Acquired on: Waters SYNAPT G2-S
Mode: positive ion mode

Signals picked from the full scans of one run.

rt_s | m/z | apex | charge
35 | 113.964 | 2.1e4 | 1
35 | 246.862 | 1.3e4 | 1
35 | 141.959 | 8.3e3 | 1
35 | 131.974 | 4.0e3 | 1
35 | 139.988 | 3.3e3 | -
35 | 218.867 | 2.9e3 | -
49 | 131.930 | 3.6e3 | -
279 | 249.158 | 1.4e4 | 1
279 | 227.175 | 1.1e4 | 1
280 | 265.131 | 3.7e3 | 1
285 | 305.157 | 3.4e3 | 1
306 | 349.183 | 5.5e3 | 1
321 | 215.125 | 8.4e3 | 1
325 | 393.209 | 6.8e3 | 1
341 | 437.234 | 6.1e3 | 1
356 | 481.262 | 6.0e3 | 1
368 | 525.287 | 5.8e3 | 1
375 | 475.325 | 2.1e5 | 1
375 | 453.343 | 6.3e4 | 1
375 | 491.299 | 1.7e4 | 1
377 | 569.314 | 5.7e3 | 1
378 | 182.191 | 2.4e4 | 1
384 | 613.342 | 5.4e3 | 1
387 | 755.371 | 1.4e4 | 2
387 | 755.622 | 1.3e4 | 1
387 | 755.121 | 7.4e3 | 1
390 | 229.141 | 3.4e4 | 1
390 | 273.167 | 4.7e3 | 1
390 | 657.367 | 3.5e3 | 1
393 | 362.191 | 4.0e3 | 2
394 | 701.393 | 3.5e3 | 1
397 | 384.204 | 4.5e3 | 2
400 | 406.217 | 4.7e3 | 2
400 | 156.042 | 3.1e3 | -
402 | 185.115 | 6.3e3 | 1
402 | 701.493 | 3.1e3 | 1
403 | 428.230 | 4.4e3 | 2
405 | 450.243 | 4.3e3 | 2
408 | 472.256 | 4.7e3 | 2
408 | 128.951 | 4.3e3 | -
408 | 469.778 | 3.2e3 | 2
410 | 494.269 | 5.3e3 | 1
410 | 491.791 | 3.9e3 | 2
411 | 241.203 | 4.4e3 | -
414 | 1036.795 | 2.0e4 | 1
414 | 1036.849 | 1.9e4 | 1
414 | 982.173 | 1.9e4 | 1
414 | 982.384 | 1.9e4 | 1
414 | 1036.738 | 1.8e4 | 1
414 | 982.278 | 1.8e4 | 1
414 | 1036.683 | 1.8e4 | 1
414 | 1036.905 | 1.8e4 | 1
414 | 1097.664 | 1.8e4 | 1
414 | 1097.779 | 1.7e4 | 1
414 | 1097.604 | 1.7e4 | -
414 | 1097.723 | 1.7e4 | 1
414 | 982.331 | 1.7e4 | 1
414 | 982.123 | 1.6e4 | 1
414 | 1036.628 | 1.6e4 | 3
414 | 933.165 | 1.6e4 | 1
414 | 933.214 | 1.5e4 | 1
414 | 982.441 | 1.5e4 | 1
414 | 933.365 | 1.4e4 | 1
414 | 933.115 | 1.4e4 | 1
414 | 1097.899 | 1.4e4 | 1
414 | 933.266 | 1.4e4 | 1
414 | 1096.665 | 1.3e4 | -
414 | 981.381 | 1.3e4 | -
414 | 1035.740 | 1.3e4 | -
414 | 1166.332 | 1.3e4 | 1
414 | 933.314 | 1.3e4 | 1
414 | 1035.849 | 1.3e4 | -
414 | 1035.905 | 1.3e4 | -
414 | 1097.544 | 1.3e4 | -
414 | 1097.957 | 1.3e4 | 1
414 | 981.492 | 1.2e4 | -
414 | 1166.387 | 1.2e4 | 1
414 | 981.438 | 1.1e4 | -
414 | 1166.446 | 1.1e4 | 1
414 | 981.221 | 1.1e4 | -
414 | 932.319 | 1.0e4 | -
414 | 981.327 | 1.0e4 | -
414 | 1035.627 | 1.0e4 | 3
414 | 1166.079 | 1.0e4 | -
414 | 933.068 | 1.0e4 | 1
414 | 982.592 | 9.8e3 | -
414 | 982.018 | 9.6e3 | 1
414 | 932.263 | 9.3e3 | -
414 | 888.825 | 9.3e3 | -
414 | 888.870 | 9.2e3 | -
414 | 933.417 | 9.1e3 | 1
414 | 890.489 | 9.1e3 | 3
414 | 932.467 | 9.0e3 | 1
414 | 1096.720 | 9.0e3 | -
414 | 1036.014 | 8.9e3 | 2
414 | 1165.080 | 8.5e3 | -
414 | 889.680 | 8.2e3 | -
414 | 888.682 | 8.2e3 | -
414 | 888.730 | 8.2e3 | 1
414 | 1096.899 | 7.6e3 | -
414 | 933.514 | 7.4e3 | 2
415 | 982.223 | 2.1e4 | 1
415 | 984.329 | 2.0e4 | 1
415 | 984.488 | 1.8e4 | 1
415 | 1099.958 | 1.7e4 | 1
415 | 1100.015 | 1.6e4 | 1
415 | 1097.842 | 1.6e4 | 1
415 | 1100.075 | 1.5e4 | 1
415 | 982.435 | 1.5e4 | 1
415 | 982.489 | 1.4e4 | 1
415 | 1166.269 | 1.3e4 | -
415 | 981.277 | 1.3e4 | -
415 | 1099.078 | 1.3e4 | 3
415 | 1099.019 | 1.2e4 | 3
415 | 1035.794 | 1.2e4 | -
415 | 1168.638 | 1.2e4 | -
415 | 1168.823 | 1.2e4 | 2
415 | 1035.684 | 1.2e4 | -
415 | 1166.142 | 1.1e4 | 1
415 | 983.541 | 1.1e4 | -
415 | 1096.606 | 1.1e4 | -
415 | 1168.764 | 1.1e4 | 2
415 | 983.111 | 1.0e4 | 3
415 | 983.067 | 9.9e3 | -
415 | 1096.543 | 9.8e3 | -
415 | 1167.642 | 9.8e3 | 2
415 | 1098.014 | 9.8e3 | -
415 | 983.005 | 9.8e3 | 3
415 | 1096.782 | 9.8e3 | -
415 | 1166.460 | 9.6e3 | -
415 | 982.068 | 9.3e3 | -
415 | 1167.588 | 9.3e3 | 2
415 | 982.645 | 9.1e3 | -
415 | 1098.076 | 9.0e3 | -
415 | 1096.485 | 8.9e3 | 1
415 | 1037.623 | 8.9e3 | 3
415 | 891.872 | 8.6e3 | -
415 | 1096.838 | 8.5e3 | -
415 | 1037.124 | 8.3e3 | 3
415 | 890.346 | 8.0e3 | 3
415 | 1165.199 | 7.7e3 | -
415 | 981.592 | 7.7e3 | -
415 | 1166.020 | 7.4e3 | 2
415 | 981.538 | 7.2e3 | 2
415 | 1037.178 | 7.2e3 | 3
415 | 891.921 | 7.1e3 | -
415 | 1165.265 | 7.1e3 | -
415 | 1036.072 | 6.8e3 | 2
415 | 1098.145 | 6.7e3 | 2
415 | 1164.954 | 6.6e3 | -
415 | 1166.662 | 6.2e3 | -
415 | 1036.132 | 6.1e3 | -
415 | 933.866 | 6.0e3 | 2
415 | 890.061 | 5.7e3 | 3
416 | 984.012 | 2.0e4 | 1
416 | 984.543 | 1.9e4 | 1
416 | 1100.251 | 1.7e4 | 1
416 | 1100.192 | 1.5e4 | 1
416 | 1099.308 | 1.5e4 | -
416 | 1100.135 | 1.4e4 | 1
416 | 983.699 | 1.4e4 | -
416 | 1040.405 | 1.4e4 | -
416 | 935.413 | 1.4e4 | 2
416 | 1101.310 | 1.3e4 | -
416 | 1168.579 | 1.3e4 | 2
416 | 1168.892 | 1.3e4 | 2
416 | 1099.244 | 1.2e4 | -
416 | 1099.191 | 1.2e4 | -
416 | 1170.271 | 1.2e4 | -
416 | 983.648 | 1.2e4 | -
416 | 1099.135 | 1.1e4 | -
416 | 983.588 | 1.1e4 | -
416 | 934.556 | 1.1e4 | 2
416 | 983.166 | 1.0e4 | -
416 | 936.515 | 1.0e4 | -
416 | 1170.025 | 9.8e3 | 2
416 | 1037.406 | 9.5e3 | 3
416 | 982.956 | 9.4e3 | -
416 | 982.849 | 9.1e3 | 3
416 | 1167.569 | 8.8e3 | 3
416 | 981.232 | 8.7e3 | -
416 | 890.203 | 8.7e3 | 3
416 | 1167.186 | 7.9e3 | 3
416 | 891.827 | 7.8e3 | -
416 | 850.650 | 7.8e3 | -
416 | 890.255 | 7.7e3 | 3
416 | 1167.622 | 7.6e3 | 3
416 | 982.753 | 7.3e3 | 3
416 | 1037.243 | 7.3e3 | 3
416 | 1167.547 | 7.1e3 | -
416 | 982.696 | 7.1e3 | 3
416 | 981.549 | 7.0e3 | 2
416 | 1166.576 | 6.9e3 | 2
416 | 1167.799 | 6.8e3 | 3
416 | 890.107 | 6.8e3 | 3
416 | 1166.766 | 6.7e3 | 2
416 | 933.963 | 6.5e3 | 2
416 | 850.741 | 6.3e3 | -
416 | 891.968 | 5.8e3 | -
416 | 892.012 | 5.5e3 | -
416 | 933.655 | 5.0e3 | -
416 | 981.902 | 4.9e3 | -
417 | 984.749 | 3.2e4 | 1
417 | 1100.604 | 2.9e4 | 1
417 | 1100.544 | 2.9e4 | 1
417 | 984.856 | 2.8e4 | 1
417 | 1100.485 | 2.8e4 | 1
417 | 984.803 | 2.8e4 | 1
417 | 1100.427 | 2.6e4 | 1
417 | 984.908 | 2.6e4 | 1
417 | 1100.661 | 2.5e4 | 1
417 | 984.697 | 2.5e4 | 1
417 | 1100.719 | 2.4e4 | 1
417 | 984.960 | 2.4e4 | 1
417 | 1100.369 | 2.4e4 | 1
417 | 984.648 | 2.3e4 | 1
417 | 1099.544 | 2.0e4 | -
417 | 1099.602 | 2.0e4 | -
417 | 1169.303 | 2.0e4 | 1
417 | 1100.778 | 2.0e4 | 1
417 | 1099.485 | 2.0e4 | -
417 | 935.612 | 2.0e4 | 1
417 | 1100.836 | 1.9e4 | 1
417 | 983.962 | 1.9e4 | -
417 | 983.800 | 1.9e4 | -
417 | 984.593 | 1.8e4 | 1
417 | 1099.661 | 1.8e4 | -
417 | 984.068 | 1.8e4 | 1
417 | 1099.722 | 1.7e4 | -
417 | 1169.518 | 1.7e4 | 1
417 | 935.714 | 1.7e4 | 2
417 | 1168.205 | 1.6e4 | 2
417 | 983.750 | 1.5e4 | -
417 | 1168.328 | 1.5e4 | 2
417 | 1168.515 | 1.4e4 | 2
417 | 1168.450 | 1.4e4 | 2
417 | 934.713 | 1.3e4 | -
417 | 934.664 | 1.3e4 | 2
417 | 934.615 | 1.3e4 | -
417 | 1168.932 | 1.2e4 | 3
417 | 985.221 | 1.0e4 | -
417 | 1040.088 | 1.0e4 | -
417 | 982.902 | 9.1e3 | 3
417 | 1037.343 | 9.1e3 | 3
417 | 1099.986 | 8.8e3 | 3
417 | 1098.425 | 8.6e3 | -
417 | 934.569 | 8.5e3 | 3
417 | 1098.309 | 8.2e3 | -
417 | 1098.364 | 8.2e3 | -
417 | 983.048 | 8.1e3 | 3
417 | 1167.064 | 8.0e3 | 3
417 | 1098.242 | 7.8e3 | -
417 | 936.116 | 7.7e3 | 2
417 | 890.299 | 7.7e3 | 3
417 | 982.816 | 7.7e3 | -
417 | 982.910 | 6.8e3 | -
417 | 1169.811 | 6.8e3 | 3
417 | 890.245 | 6.7e3 | 3
417 | 933.915 | 6.5e3 | 2
417 | 1098.172 | 6.5e3 | -
417 | 933.813 | 6.3e3 | 2
417 | 933.762 | 5.7e3 | 2
418 | 1169.140 | 2.1e4 | 1
418 | 983.908 | 1.9e4 | -
418 | 935.762 | 1.7e4 | 2
418 | 1038.347 | 1.7e4 | 3
418 | 984.120 | 1.6e4 | 1
418 | 934.813 | 1.5e4 | 2
418 | 1100.900 | 1.4e4 | 1
418 | 1169.650 | 1.2e4 | 2
418 | 934.862 | 1.2e4 | 2
418 | 1101.658 | 1.1e4 | -
418 | 1168.773 | 9.4e3 | 1
418 | 1098.485 | 9.0e3 | -
418 | 1168.667 | 8.6e3 | 3
418 | 1040.739 | 8.4e3 | -
418 | 890.156 | 7.6e3 | -
418 | 982.798 | 7.2e3 | -
418 | 1098.259 | 7.1e3 | 3
418 | 1098.194 | 7.0e3 | 3
418 | 1167.007 | 6.7e3 | -
418 | 1167.147 | 6.6e3 | 3
418 | 1166.703 | 6.5e3 | 2
418 | 1167.675 | 6.2e3 | 3
418 | 1037.382 | 6.2e3 | -
418 | 1170.824 | 5.3e3 | -
419 | 1169.571 | 1.3e4 | 2
419 | 1168.065 | 1.3e4 | 3
419 | 1169.490 | 1.2e4 | -
419 | 985.266 | 8.6e3 | -
419 | 1170.004 | 7.7e3 | 3
419 | 982.860 | 7.4e3 | -
419 | 1166.836 | 6.6e3 | -
419 | 1166.950 | 6.4e3 | -
420 | 1167.970 | 1.0e4 | 2
420 | 1101.271 | 9.0e3 | -
420 | 1037.695 | 7.7e3 | -
420 | 1037.292 | 7.3e3 | -
420 | 936.172 | 6.6e3 | 2
420 | 1166.927 | 6.4e3 | -
420 | 985.621 | 6.2e3 | 3
420 | 1169.864 | 6.2e3 | 3
420 | 1102.074 | 6.1e3 | -
420 | 982.420 | 5.4e3 | -
420 | 1102.310 | 5.4e3 | -
421 | 1169.631 | 9.9e3 | -
422 | 1168.194 | 1.2e4 | -
422 | 1050.521 | 7.4e3 | -
422 | 1098.664 | 6.4e3 | -
422 | 1037.920 | 4.9e3 | -
423 | 1050.578 | 8.9e3 | -
423 | 1112.261 | 8.2e3 | -
423 | 1112.200 | 7.7e3 | -
423 | 1050.464 | 7.7e3 | -
423 | 1050.689 | 7.4e3 | -
423 | 995.239 | 7.3e3 | -
423 | 1112.136 | 6.9e3 | -
423 | 983.715 | 6.8e3 | -
423 | 1112.495 | 6.5e3 | -
423 | 1169.939 | 6.4e3 | -
423 | 1050.411 | 6.2e3 | 3
423 | 1112.551 | 5.9e3 | -
423 | 1111.374 | 5.9e3 | -
423 | 1182.029 | 5.8e3 | -
423 | 1111.257 | 5.7e3 | -
423 | 1180.653 | 5.7e3 | -
423 | 1111.141 | 5.5e3 | 1
423 | 1050.797 | 5.5e3 | -
423 | 1180.783 | 5.5e3 | -
423 | 994.384 | 5.2e3 | -
423 | 945.569 | 5.1e3 | -
423 | 1112.022 | 4.5e3 | -
425 | 1112.377 | 8.5e3 | -
425 | 995.284 | 7.9e3 | -
425 | 1181.773 | 7.7e3 | -
425 | 1112.434 | 7.3e3 | -
425 | 995.337 | 7.0e3 | -
425 | 1181.896 | 6.5e3 | -
425 | 1181.835 | 6.5e3 | -
425 | 995.388 | 5.6e3 | -
425 | 1180.584 | 5.6e3 | -
425 | 1181.968 | 5.5e3 | -
425 | 1180.709 | 5.5e3 | 1
425 | 1111.201 | 5.5e3 | -
425 | 1049.520 | 5.1e3 | -
425 | 1049.689 | 4.9e3 | -
425 | 1111.493 | 4.4e3 | -
426 | 1050.633 | 7.2e3 | -
426 | 1112.316 | 7.1e3 | -
426 | 1111.319 | 6.2e3 | -
426 | 985.443 | 5.6e3 | -
426 | 995.227 | 5.4e3 | -
426 | 995.447 | 5.2e3 | -
426 | 1049.465 | 5.1e3 | -
426 | 983.580 | 4.4e3 | -
426 | 1037.024 | 4.1e3 | -
427 | 985.703 | 6.9e3 | -
427 | 1181.721 | 6.6e3 | -
427 | 984.294 | 5.9e3 | -
427 | 995.435 | 5.7e3 | -
427 | 1181.647 | 5.6e3 | -
427 | 1039.093 | 5.4e3 | -
427 | 1180.535 | 5.0e3 | -
427 | 1168.856 | 4.5e3 | -
427 | 936.164 | 4.2e3 | -
428 | 1181.843 | 6.0e3 | -
428 | 1180.770 | 5.5e3 | -
428 | 983.112 | 5.3e3 | 2
428 | 1180.463 | 5.2e3 | -
428 | 1100.113 | 4.2e3 | -
429 | 1168.758 | 5.4e3 | -
429 | 1180.397 | 4.6e3 | -
429 | 1168.928 | 3.9e3 | -
430 | 985.595 | 6.1e3 | -
430 | 934.163 | 4.3e3 | -
430 | 983.378 | 4.2e3 | -
430 | 984.316 | 3.8e3 | -
431 | 1166.391 | 4.0e3 | -
431 | 985.208 | 3.5e3 | -
431 | 984.394 | 3.4e3 | -
431 | 890.487 | 3.0e3 | -
432 | 984.280 | 4.5e3 | -
432 | 984.038 | 4.0e3 | -
432 | 1167.891 | 3.5e3 | -
432 | 1111.304 | 3.2e3 | -
434 | 983.552 | 3.1e3 | -
436 | 934.817 | 4.5e3 | -
437 | 984.436 | 3.5e3 | -
437 | 984.669 | 3.4e3 | -
437 | 934.462 | 3.2e3 | -
438 | 1100.902 | 4.1e3 | -
438 | 984.229 | 4.1e3 | -
438 | 1168.567 | 3.2e3 | -
438 | 1101.252 | 3.1e3 | -
439 | 1169.456 | 5.2e3 | -
439 | 1169.325 | 5.1e3 | -
439 | 1100.191 | 3.6e3 | -
439 | 1169.106 | 3.1e3 | -
441 | 1169.517 | 3.6e3 | -
441 | 985.179 | 3.3e3 | 3
